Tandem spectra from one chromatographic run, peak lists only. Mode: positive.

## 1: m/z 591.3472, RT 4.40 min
idx	m/z (Th)	Abund %
1	278.190	100
2	279.193	17
3	233.132	14
4	117.069	3

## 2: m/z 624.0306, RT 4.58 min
idx	m/z (Th)	Abund %
1	622.029	100
2	540.006	12
3	624.033	3
4	475.990	3
5	477.990	3
6	558.016	3
7	393.968	3
8	455.987	2
9	541.008	2

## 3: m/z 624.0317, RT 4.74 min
idx	m/z (Th)	Abund %
1	622.029	100
2	540.007	13
3	477.988	4
4	558.017	3
5	475.993	3
6	624.030	3
7	393.971	3
8	455.984	2

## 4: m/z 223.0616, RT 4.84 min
idx	m/z (Th)	Abund %
1	207.032	100
2	143.997	21
3	84.958	13
4	141.959	13
5	179.120	12
6	162.973	10
7	223.061	9
8	191.001	9
9	165.923	6
10	140.957	6
11	156.969	6
12	161.012	5
13	59.937	5
14	104.011	4
15	115.056	4
16	123.037	4

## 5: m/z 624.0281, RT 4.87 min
idx	m/z (Th)	Abund %
1	622.029	100
2	540.007	12
3	477.986	4
4	558.017	3
5	624.033	3
6	475.993	3
7	393.972	2

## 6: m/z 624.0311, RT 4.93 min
idx	m/z (Th)	Abund %
1	622.030	100
2	540.008	12
3	558.018	4
4	477.987	3
5	455.991	3
6	624.031	2
7	393.971	2

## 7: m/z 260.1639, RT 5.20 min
idx	m/z (Th)	Abund %
1	260.162	100
2	175.061	50
3	188.070	27
4	147.065	19
5	181.985	17
6	84.959	14
7	159.064	10
8	131.108	7
9	137.081	7
10	160.125	7
11	91.054	6
12	105.036	6
13	118.068	5
14	196.965	5

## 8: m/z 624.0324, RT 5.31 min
idx	m/z (Th)	Abund %
1	622.029	100
2	540.004	13
3	477.988	4
4	558.016	4
5	393.969	3
6	624.032	3
7	455.985	2
8	415.970	2
9	475.994	2

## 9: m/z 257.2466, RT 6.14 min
idx	m/z (Th)	Abund %
1	175.062	100
2	188.072	25
3	146.060	21
4	84.958	11
5	147.068	10
6	130.065	6
7	148.069	6
8	80.946	6
9	107.085	4
10	161.050	4
11	177.075	4
12	153.126	3
13	202.123	3

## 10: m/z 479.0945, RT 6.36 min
idx	m/z (Th)	Abund %
1	479.095	100
2	402.055	34
3	293.042	31
4	217.014	15
5	295.045	9
6	319.194	8
7	261.073	6
8	420.181	5
9	370.090	5
10	133.981	5
11	260.069	5
12	181.898	5
13	212.107	5
14	301.202	5
15	385.930	5
16	338.924	4
17	172.048	4
18	334.894	4
19	445.229	4
20	247.034	3
21	281.050	3
22	324.828	3

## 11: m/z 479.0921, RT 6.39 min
idx	m/z (Th)	Abund %
1	479.095	100
2	402.055	37
3	293.047	15
4	296.296	13
5	295.040	11
6	217.015	9
7	174.075	7
8	249.105	7
9	356.857	7
10	143.086	6
11	305.171	6
12	82.023	6
13	182.991	6
14	406.040	6
15	433.243	6
16	350.823	6
17	421.237	6
18	265.072	6
19	370.078	5
20	235.095	5
21	326.998	5
22	251.972	5

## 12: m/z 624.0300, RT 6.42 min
idx	m/z (Th)	Abund %
1	622.029	100
2	540.005	12
3	558.021	3
4	624.032	3
5	477.989	3
6	475.987	3
7	351.959	3
8	455.988	2
9	413.976	2

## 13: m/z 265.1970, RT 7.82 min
idx	m/z (Th)	Abund %
1	137.047	100
2	152.070	44
3	120.043	24
4	261.169	9
5	84.958	6
6	121.087	4
7	145.066	3
8	175.065	2
9	205.124	2
10	163.052	2

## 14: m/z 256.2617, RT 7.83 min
idx	m/z (Th)	Abund %
1	175.062	100
2	147.067	26
3	188.071	17
4	130.067	6
5	176.065	5
6	76.926	4
7	202.085	3
8	98.987	3
9	162.055	3
10	186.055	3
11	152.942	2

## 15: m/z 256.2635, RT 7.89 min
idx	m/z (Th)	Abund %
1	175.062	100
2	188.070	32
3	147.067	28
4	97.991	4
5	105.033	3
6	76.925	3
7	158.055	3
8	130.064	2

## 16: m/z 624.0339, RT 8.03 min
idx	m/z (Th)	Abund %
1	622.029	100
2	540.005	14
3	477.987	5
4	624.034	3
5	393.971	3
6	558.013	3
7	455.988	2
8	413.977	2

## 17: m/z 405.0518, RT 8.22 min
idx	m/z (Th)	Abund %
1	405.053	100
2	328.014	48
3	330.009	47
4	185.042	28
5	219.004	18
6	250.976	15
7	101.950	9
8	272.112	8
9	291.133	8
10	184.032	8
11	319.211	8
12	353.958	8
13	367.148	8
14	298.052	8
15	192.007	7
16	293.129	7
17	204.030	7
18	277.021	7

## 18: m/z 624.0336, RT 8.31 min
idx	m/z (Th)	Abund %
1	622.029	100
2	540.005	11
3	477.986	5
4	558.016	5
5	393.971	4
6	475.992	3
7	624.033	2
8	455.987	2

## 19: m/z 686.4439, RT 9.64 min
idx	m/z (Th)	Abund %
1	686.448	100
2	429.090	41
3	355.068	37
4	341.020	23
5	551.508	15
6	166.091	14
7	684.203	12
8	210.114	12
9	342.016	12
10	207.031	11
11	281.049	10
12	144.078	9
13	432.087	9
14	147.065	8
15	324.809	7
16	684.473	7
17	177.110	7
18	402.990	7
19	105.070	7
20	297.095	6
21	334.188	5
22	446.703	5

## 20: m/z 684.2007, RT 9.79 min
idx	m/z (Th)	Abund %
1	355.068	100
2	341.015	99
3	221.084	70
4	429.087	49
5	207.031	47
6	147.065	43
7	281.049	39
8	266.998	36
9	400.982	24
10	149.043	21
11	664.459	16
12	598.395	12
13	681.384	12
14	599.406	12
15	607.418	11
16	283.047	11
17	495.254	10
18	415.040	9
19	282.281	8
20	680.437	8
21	98.102	8
22	188.105	8

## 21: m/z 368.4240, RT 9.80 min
idx	m/z (Th)	Abund %
1	368.424	100
2	294.053	11
3	185.041	9
4	324.320	2
5	263.080	2
6	184.034	1
7	80.947	1
8	114.096	1
9	203.049	1
10	99.078	1
11	100.110	1
12	142.081	1
13	173.988	1
14	231.026	1
15	261.078	1
16	268.255	1

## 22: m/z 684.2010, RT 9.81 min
idx	m/z (Th)	Abund %
1	341.019	100
2	221.084	87
3	207.033	66
4	429.087	57
5	147.064	55
6	281.050	54
7	355.070	48
8	267.000	40
9	400.985	25
10	431.087	22
11	223.080	18
12	359.031	15
13	283.048	14
14	680.869	10
15	682.620	10
16	239.095	9
17	496.272	9
18	295.105	8
19	296.104	7
20	475.002	7
21	131.005	7
22	184.891	7

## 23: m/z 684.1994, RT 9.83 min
idx	m/z (Th)	Abund %
1	341.018	100
2	221.085	67
3	355.070	57
4	147.065	50
5	342.019	41
6	429.091	41
7	281.051	27
8	207.032	24
9	343.014	24
10	266.998	21
11	357.064	19
12	223.063	12
13	282.052	12
14	400.993	11
15	74.047	10
16	489.048	9
17	105.069	7
18	681.382	7
19	344.013	7
20	598.894	7
21	225.041	7
22	496.264	7

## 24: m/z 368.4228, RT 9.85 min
idx	m/z (Th)	Abund %
1	368.424	100
2	294.053	23
3	185.041	13
4	295.056	7
5	324.326	4
6	261.074	3
7	60.078	3
8	203.058	3
9	184.033	2
10	268.266	2
11	129.051	1
12	101.064	1
13	114.090	1
14	82.945	1
15	325.366	1
16	226.084	1
17	228.088	1
18	215.024	1
19	158.960	1
20	310.311	1

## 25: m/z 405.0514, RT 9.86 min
idx	m/z (Th)	Abund %
1	405.055	100
2	328.013	87
3	330.011	40
4	219.004	34
5	185.040	28
6	184.033	15
7	220.997	12
8	262.076	10
9	187.041	10
10	284.266	9
11	251.046	8
12	260.057	8
13	297.041	7
14	296.031	7
15	117.962	6
16	294.051	6
17	153.133	4
18	164.982	4
19	200.152	4
20	217.014	4
21	249.970	4
22	109.062	4

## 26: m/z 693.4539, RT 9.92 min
idx	m/z (Th)	Abund %
1	693.453	100
2	505.348	12
3	691.496	10
4	309.276	9
5	690.682	8
6	211.092	7
7	552.520	6
8	483.374	6
9	519.360	6
10	191.137	6
11	455.333	6
12	438.220	5
13	437.204	5
14	97.099	5
15	689.522	5
16	690.377	5
17	325.250	4
18	389.168	4
19	138.054	4
20	79.053	4
21	260.169	4
22	288.196	3

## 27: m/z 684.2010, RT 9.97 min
idx	m/z (Th)	Abund %
1	341.018	100
2	429.088	54
3	221.083	49
4	355.070	39
5	147.065	38
6	207.032	37
7	342.017	32
8	281.051	23
9	400.986	22
10	266.999	21
11	356.073	16
12	149.044	9
13	402.984	8
14	295.103	7
15	73.044	7
16	359.030	6
17	209.031	5
18	268.994	5
19	489.050	5
20	476.996	4
21	475.005	4
22	684.191	4

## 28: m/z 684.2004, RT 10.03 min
idx	m/z (Th)	Abund %
1	341.017	100
2	429.089	79
3	355.069	63
4	221.083	60
5	147.066	41
6	207.032	27
7	281.051	25
8	430.091	25
9	267.000	21
10	73.046	18
11	400.983	17
12	344.017	10
13	359.028	9
14	223.081	8
15	282.052	8
16	295.102	8
17	684.197	7
18	149.043	7
19	475.006	7
20	415.040	6
21	402.984	6
22	489.052	5

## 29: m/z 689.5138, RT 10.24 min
idx	m/z (Th)	Abund %
1	689.518	100
2	341.016	27
3	221.083	26
4	343.018	22
5	431.090	18
6	357.068	17
7	355.069	16
8	686.438	15
9	147.066	14
10	207.032	14
11	685.430	13
12	432.087	13
13	281.051	8
14	687.439	7
15	267.997	7
16	133.083	6
17	361.029	6
18	401.979	6
19	209.031	6
20	149.062	6
21	223.081	6
22	208.031	5

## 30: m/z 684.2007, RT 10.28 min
idx	m/z (Th)	Abund %
1	341.017	100
2	355.070	52
3	221.084	38
4	429.088	37
5	147.065	35
6	342.018	30
7	281.050	27
8	207.032	26
9	266.998	20
10	343.017	17
11	400.983	14
12	357.068	13
13	225.041	8
14	359.031	8
15	209.029	7
16	149.043	7
17	475.003	7
18	73.046	6
19	295.101	6
20	684.199	5
21	283.050	4
22	268.998	4

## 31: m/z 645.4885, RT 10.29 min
idx	m/z (Th)	Abund %
1	645.490	100
2	264.268	19
3	642.928	7
4	642.419	7
5	643.589	5
6	95.082	4
7	71.083	4
8	643.428	4
9	282.276	3
10	588.547	3
11	170.092	3
12	641.591	3
13	630.630	3
14	643.266	3
15	194.122	2
16	297.292	2
17	631.610	2
18	592.873	2
19	368.380	2
20	141.090	2
21	485.250	2
22	601.606	2

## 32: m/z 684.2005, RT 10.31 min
idx	m/z (Th)	Abund %
1	341.018	100
2	355.069	60
3	429.088	53
4	221.084	50
5	207.031	41
6	147.065	39
7	342.017	33
8	400.985	21
9	281.051	18
10	267.000	17
11	356.071	16
12	73.046	9
13	295.102	8
14	359.031	7
15	282.049	7
16	475.004	6
17	223.077	6
18	133.083	5
19	402.980	5
20	209.028	5
21	285.006	5
22	415.034	5

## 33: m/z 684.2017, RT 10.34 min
idx	m/z (Th)	Abund %
1	341.018	100
2	429.089	58
3	221.083	58
4	355.069	49
5	207.031	35
6	147.065	32
7	281.051	23
8	267.000	20
9	356.068	20
10	357.068	20
11	343.016	19
12	223.065	13
13	359.027	10
14	401.986	9
15	282.052	7
16	225.045	6
17	684.201	6
18	496.261	5
19	295.102	5
20	324.987	5
21	551.327	4
22	299.062	4

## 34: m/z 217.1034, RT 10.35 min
idx	m/z (Th)	Abund %
1	217.105	100
2	156.176	22
3	215.125	12
4	133.929	12
5	157.165	11
6	73.062	9
7	83.085	8
8	213.111	6
9	135.928	5
10	98.102	4
11	176.949	3
12	177.146	3

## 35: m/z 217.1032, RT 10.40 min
idx	m/z (Th)	Abund %
1	217.103	100
2	156.173	36
3	215.124	24
4	83.084	11
5	133.928	9
6	135.925	7
7	214.254	5
8	79.053	4
9	113.129	4
10	141.960	3
11	200.129	3
12	109.108	3
13	137.919	3
14	123.080	3

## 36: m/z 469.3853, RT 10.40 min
idx	m/z (Th)	Abund %
1	469.386	100
2	270.244	4
3	106.083	3
4	408.451	3
5	70.064	2
6	180.047	2
7	247.127	2
8	191.107	2
9	349.197	2
10	283.267	2
11	137.059	2
12	237.182	2
13	142.058	2
14	81.069	2
15	182.091	2
16	296.159	2
17	451.426	2
18	297.189	2
19	205.158	2
20	466.432	2
21	121.099	2
22	220.168	1

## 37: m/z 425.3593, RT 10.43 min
idx	m/z (Th)	Abund %
1	425.360	100
2	423.330	10
3	84.087	8
4	240.238	8
5	284.120	8
6	133.089	8
7	311.316	8
8	127.069	7
9	150.125	7
10	111.112	7
11	173.005	7
12	190.968	7
13	203.152	7
14	154.950	7
15	207.097	6
16	210.080	6
17	370.214	6
18	221.053	6
19	319.124	6
20	363.298	6
21	260.166	5
22	422.062	5

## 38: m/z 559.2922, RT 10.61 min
idx	m/z (Th)	Abund %
1	559.295	100
2	557.437	12
3	327.334	4
4	556.133	4
5	538.322	3
6	557.126	3
7	330.842	3
8	281.293	3
9	309.326	3
10	299.305	2
11	457.288	2
12	133.085	2
13	188.102	2
14	282.279	2
15	115.076	1
16	519.279	1
17	539.324	1
18	556.489	1
19	214.138	1
20	517.337	1
21	555.458	1
22	172.100	1

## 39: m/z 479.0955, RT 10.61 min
idx	m/z (Th)	Abund %
1	479.094	100
2	402.057	56
3	293.043	28
4	403.053	15
5	441.297	10
6	370.082	9
7	185.040	8
8	217.014	8
9	261.072	7
10	477.284	7
11	282.281	6
12	326.024	6
13	86.107	5
14	475.304	5
15	97.101	4
16	225.067	4
17	476.415	4
18	220.006	4
19	207.027	4
20	157.084	4
21	434.303	4
22	475.427	4

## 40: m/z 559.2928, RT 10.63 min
idx	m/z (Th)	Abund %
1	559.295	100
2	310.312	12
3	282.279	8
4	557.443	8
5	538.320	6
6	469.240	3
7	556.132	2
8	556.533	2
9	327.076	2
10	480.089	1
11	299.306	1
12	401.224	1
13	555.445	1
14	458.286	1
15	503.286	1
16	100.071	1
17	140.962	1
18	417.206	1
19	151.147	1
20	188.907	1
21	436.215	1
22	289.096	1

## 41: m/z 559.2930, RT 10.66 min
idx	m/z (Th)	Abund %
1	559.294	100
2	557.440	23
3	282.279	19
4	556.129	11
5	299.306	10
6	310.312	9
7	538.313	7
8	235.210	5
9	327.337	5
10	401.219	4
11	267.269	4
12	556.581	4
13	468.239	4
14	457.282	3
15	122.106	3
16	135.120	3
17	156.081	3
18	557.731	3
19	287.046	3
20	398.159	2
21	219.134	2
22	371.293	2

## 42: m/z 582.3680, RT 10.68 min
idx	m/z (Th)	Abund %
1	537.313	100
2	538.316	47
3	467.235	38
4	397.155	26
5	282.280	24
6	579.664	15
7	578.661	14
8	283.280	8
9	539.321	8
10	299.304	7
11	327.080	6
12	341.352	4
13	133.084	4
14	399.175	4
15	580.566	4
16	295.308	3
17	209.118	3
18	149.016	3
19	223.155	3
20	297.289	3
21	579.373	3
22	182.081	3

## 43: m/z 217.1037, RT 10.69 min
idx	m/z (Th)	Abund %
1	217.104	100
2	157.159	26
3	215.126	12
4	83.084	12
5	190.034	6
6	135.926	6
7	90.976	5
8	173.988	4
9	171.110	3
10	80.947	3
11	128.031	3
12	174.991	3
13	139.152	3
14	53.032	2
15	148.111	2

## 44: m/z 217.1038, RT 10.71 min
idx	m/z (Th)	Abund %
1	217.104	100
2	156.173	42
3	215.126	17
4	83.083	16
5	135.924	12
6	133.931	7
7	213.110	6
8	101.098	4
9	69.068	4
10	91.008	4
11	190.038	3
12	116.051	3
13	97.102	3

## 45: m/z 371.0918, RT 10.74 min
idx	m/z (Th)	Abund %
1	368.424	100
2	294.053	61
3	371.090	57
4	369.428	34
5	185.042	19
6	200.199	10
7	324.324	8
8	261.074	7
9	296.050	4
10	217.017	4
11	60.080	3
12	283.261	3
13	260.166	3
14	228.094	3
15	103.130	2
16	297.045	2

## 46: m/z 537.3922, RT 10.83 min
idx	m/z (Th)	Abund %
1	537.394	100
2	453.784	47
3	299.305	15
4	281.294	12
5	454.787	10
6	363.795	6
7	535.508	6
8	535.250	5
9	451.790	5
10	534.504	5
11	534.288	4
12	533.409	4
13	408.790	3
14	471.778	3
15	327.202	3
16	426.798	3
17	102.135	3
18	265.144	2
19	340.875	2
20	447.777	2
21	497.269	2
22	166.086	2

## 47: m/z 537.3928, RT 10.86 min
idx	m/z (Th)	Abund %
1	537.393	100
2	453.786	84
3	299.306	32
4	282.279	17
5	535.520	13
6	451.790	9
7	471.803	8
8	408.783	6
9	534.554	6
10	363.789	5
11	534.295	5
12	133.087	4
13	519.523	4
14	535.247	3
15	188.103	3
16	353.224	3
17	271.267	3
18	441.259	3
19	312.050	3
20	96.930	3
21	499.288	3
22	295.179	3

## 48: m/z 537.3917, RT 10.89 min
idx	m/z (Th)	Abund %
1	537.395	100
2	453.786	84
3	299.305	35
4	281.294	33
5	451.788	14
6	363.789	9
7	534.502	7
8	535.307	6
9	535.439	6
10	471.799	6
11	408.791	6
12	447.782	6
13	529.361	5
14	535.513	5
15	535.182	4
16	102.128	4
17	218.915	4
18	481.369	4
19	169.190	4
20	470.925	4
21	89.055	4
22	196.863	4

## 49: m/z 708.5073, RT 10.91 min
idx	m/z (Th)	Abund %
1	495.263	100
2	607.389	92
3	663.455	91
4	551.326	90
5	665.454	32
6	439.199	27
7	609.387	22
8	647.420	17
9	535.299	16
10	705.501	13
11	311.296	10
12	672.401	9
13	254.133	8
14	153.088	8
15	383.149	8
16	706.380	8
17	237.180	7
18	283.123	7
19	327.138	7
20	612.560	7
21	346.207	6
22	288.807	6

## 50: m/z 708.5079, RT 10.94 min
idx	m/z (Th)	Abund %
1	551.327	100
2	495.264	98
3	607.392	66
4	608.392	54
5	663.452	53
6	552.333	42
7	496.270	40
8	439.200	16
9	665.461	10
10	591.357	10
11	647.425	8
12	609.406	7
13	535.294	7
14	706.494	6
15	705.521	6
16	509.222	5
17	103.053	5
18	259.144	4
19	166.088	4
20	177.159	4
21	398.067	4
22	631.107	4

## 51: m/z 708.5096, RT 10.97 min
idx	m/z (Th)	Abund %
1	495.267	100
2	551.328	97
3	607.391	83
4	663.456	65
5	664.461	43
6	608.392	42
7	552.333	32
8	439.202	16
9	706.718	6
10	706.463	5
11	647.424	5
12	105.068	5
13	535.294	4
14	225.125	4
15	705.521	4
16	704.722	4
17	364.172	3
18	383.143	3
19	705.809	3
20	555.351	3
21	620.911	3
22	409.225	3

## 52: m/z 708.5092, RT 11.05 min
idx	m/z (Th)	Abund %
1	551.328	100
2	607.391	95
3	663.454	86
4	495.266	83
5	664.456	48
6	608.394	43
7	552.332	35
8	496.269	28
9	439.202	17
10	665.461	9
11	609.398	8
12	553.333	7
13	497.273	6
14	708.503	3
15	666.470	2

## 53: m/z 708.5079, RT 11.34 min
idx	m/z (Th)	Abund %
1	607.391	100
2	495.265	95
3	551.328	88
4	663.458	59
5	664.455	50
6	439.201	11
7	133.084	7
8	705.502	6
9	706.810	6
10	665.469	6
11	579.362	6
12	166.088	5
13	672.960	5
14	210.117	5
15	178.097	5
16	705.265	5
17	157.129	4
18	268.858	4
19	372.170	4
20	141.094	4
21	401.741	4
22	442.216	4

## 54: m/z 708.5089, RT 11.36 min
idx	m/z (Th)	Abund %
1	495.267	100
2	551.329	67
3	607.391	61
4	663.453	52
5	439.204	21
6	705.504	15
7	706.480	7
8	440.211	6
9	555.341	6
10	228.821	6
11	706.146	6
12	383.136	5
13	260.169	5
14	705.117	5
15	351.168	4
16	151.153	4
17	483.355	4
18	241.190	3
19	420.728	3
20	584.856	3
21	97.065	3
22	700.795	3

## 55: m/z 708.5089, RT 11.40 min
idx	m/z (Th)	Abund %
1	551.326	100
2	607.393	88
3	495.266	81
4	663.449	47
5	608.393	41
6	439.204	21
7	665.464	13
8	706.502	11
9	705.378	10
10	705.521	9
11	704.436	6
12	80.948	6
13	166.088	6
14	183.072	6
15	424.212	6
16	218.105	6
17	201.073	6
18	381.281	5
19	293.132	5
20	332.172	5
21	253.078	5
22	260.166	5

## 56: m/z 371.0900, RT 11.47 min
idx	m/z (Th)	Abund %
1	368.424	100
2	294.052	44
3	185.040	42
4	369.428	41
5	371.092	37
6	262.081	13
7	324.332	7
8	217.012	5
9	184.032	5
10	296.044	4
11	97.100	3
12	60.082	3
13	310.316	3
14	218.011	2
15	326.338	2

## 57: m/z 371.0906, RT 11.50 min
idx	m/z (Th)	Abund %
1	368.425	100
2	294.054	75
3	371.093	54
4	185.042	43
5	369.429	31
6	262.080	16
7	324.324	13
8	186.045	13
9	184.032	9
10	283.264	4
11	217.014	3
12	228.091	2
13	309.160	2
14	156.132	2

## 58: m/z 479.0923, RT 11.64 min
idx	m/z (Th)	Abund %
1	479.096	100
2	402.059	63
3	293.044	26
4	217.017	13
5	261.069	6
6	476.325	5
7	185.185	4
8	194.088	4
9	93.067	4
10	370.082	4
11	270.314	4
12	372.067	4
13	295.940	4
14	209.083	4
15	312.846	4
16	435.157	4
17	424.226	4
18	327.059	3
19	227.221	3
20	230.035	3
21	309.176	3
22	216.092	3

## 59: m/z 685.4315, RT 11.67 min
idx	m/z (Th)	Abund %
1	685.439	100
2	133.086	15
3	221.079	10
4	341.015	8
5	440.200	7
6	608.403	7
7	216.196	6
8	266.996	6
9	198.858	5
10	343.018	5
11	73.044	5
12	109.104	5
13	419.882	5
14	650.852	5
15	147.064	5
16	359.205	5
17	683.604	5
18	261.168	5
19	257.068	5
20	358.111	5
21	394.292	5
22	427.224	4

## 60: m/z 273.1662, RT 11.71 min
idx	m/z (Th)	Abund %
1	273.167	100
2	271.153	23
3	270.184	7
4	212.233	7
5	270.318	7
6	107.966	6
7	190.901	5
8	254.248	5
9	184.890	5
10	231.123	4
11	82.946	4
12	258.151	4
13	230.146	4
14	125.093	3
15	202.076	3
16	97.101	3
17	219.106	3
18	160.083	3
19	206.898	3
20	174.057	2
21	176.067	2
22	146.068	2

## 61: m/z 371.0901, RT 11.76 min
idx	m/z (Th)	Abund %
1	368.425	100
2	294.054	56
3	185.040	46
4	371.091	34
5	369.429	29
6	262.078	10
7	324.326	10
8	184.033	7
9	217.013	4
10	270.245	3
11	80.945	3
12	230.109	2
13	310.311	2
14	149.027	2

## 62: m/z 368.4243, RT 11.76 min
idx	m/z (Th)	Abund %
1	368.424	100
2	294.053	40
3	185.042	31
4	324.324	15
5	261.076	9
6	217.012	5
7	186.048	4
8	160.032	3
9	230.107	2
10	366.381	2
11	90.977	2
12	171.023	2
13	245.048	2
14	187.035	2
15	325.330	2
16	154.025	1
17	195.005	1
18	195.104	1
19	60.081	1
20	284.293	1
21	291.029	1
22	140.151	1

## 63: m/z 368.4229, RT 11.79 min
idx	m/z (Th)	Abund %
1	368.425	100
2	294.053	53
3	185.041	27
4	324.326	13
5	262.077	8
6	325.329	4
7	216.008	3
8	82.943	3
9	229.102	3
10	311.147	3
11	179.067	2
12	246.055	2
13	268.270	2
14	60.079	2
15	157.084	2
16	195.970	2
17	365.200	1
18	153.065	1
19	267.003	1
20	128.085	1
21	310.308	1
22	142.894	1

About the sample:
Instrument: impact
This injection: run type: standard
Data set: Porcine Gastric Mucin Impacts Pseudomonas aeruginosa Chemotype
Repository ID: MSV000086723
